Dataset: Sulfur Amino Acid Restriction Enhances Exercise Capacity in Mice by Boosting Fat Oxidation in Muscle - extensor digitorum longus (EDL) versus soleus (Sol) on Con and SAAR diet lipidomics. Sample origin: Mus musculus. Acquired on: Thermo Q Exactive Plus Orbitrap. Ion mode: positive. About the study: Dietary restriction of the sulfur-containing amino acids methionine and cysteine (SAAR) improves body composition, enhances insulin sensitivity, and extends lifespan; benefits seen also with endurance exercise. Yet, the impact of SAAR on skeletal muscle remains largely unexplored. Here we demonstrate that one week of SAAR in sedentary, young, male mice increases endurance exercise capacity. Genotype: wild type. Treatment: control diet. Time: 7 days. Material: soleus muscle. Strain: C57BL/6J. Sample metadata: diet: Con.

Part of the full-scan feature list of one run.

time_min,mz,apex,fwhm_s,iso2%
6.81,298.237,1.4e5,7,-
6.81,704.421,9.4e4,54,-
6.83,386.289,3.1e5,12,-
6.83,472.327,2.5e5,77,-
6.83,333.167,2.2e5,12,-
6.83,323.221,2.1e5,12,-
6.83,558.363,1.9e5,66,-
6.83,263.056,1.6e5,10,-
6.83,285.290,1.4e5,15,-
6.83,574.395,1.2e5,81,-
6.83,410.290,1.2e5,40,-
6.83,270.315,1.2e5,10,-
6.83,514.374,1.2e5,94,-
6.83,255.123,1.1e5,6,-
6.83,778.458,1.0e5,89,-
6.83,423.177,9.1e4,16,-
6.83,586.395,9.0e4,70,-
6.83,682.364,8.6e4,20,-
6.83,694.365,7.8e4,22,-
6.83,515.247,6.3e4,6,-
6.83,826.443,6.3e4,15,-
6.86,402.248,4.2e5,23,-
6.86,458.311,3.6e5,72,29
6.86,622.380,3.5e5,48,-
6.86,532.348,3.3e5,67,-
6.86,546.364,2.3e5,57,-
6.86,544.384,1.2e5,78,-
6.86,604.405,1.1e5,71,-
6.86,356.243,1.0e5,10,-
6.86,271.274,7.6e4,9,-
6.86,402.321,7.4e4,37,-
6.86,422.253,7.1e4,15,-
6.86,598.343,6.8e4,15,-
6.86,722.397,6.6e4,7,-
6.86,374.290,6.3e4,17,-
6.86,637.399,6.3e4,10,-
6.86,610.184,5.9e4,20,-
6.88,476.285,5.5e5,25,-
6.88,273.148,4.5e5,9,-
6.88,486.342,1.8e5,94,-
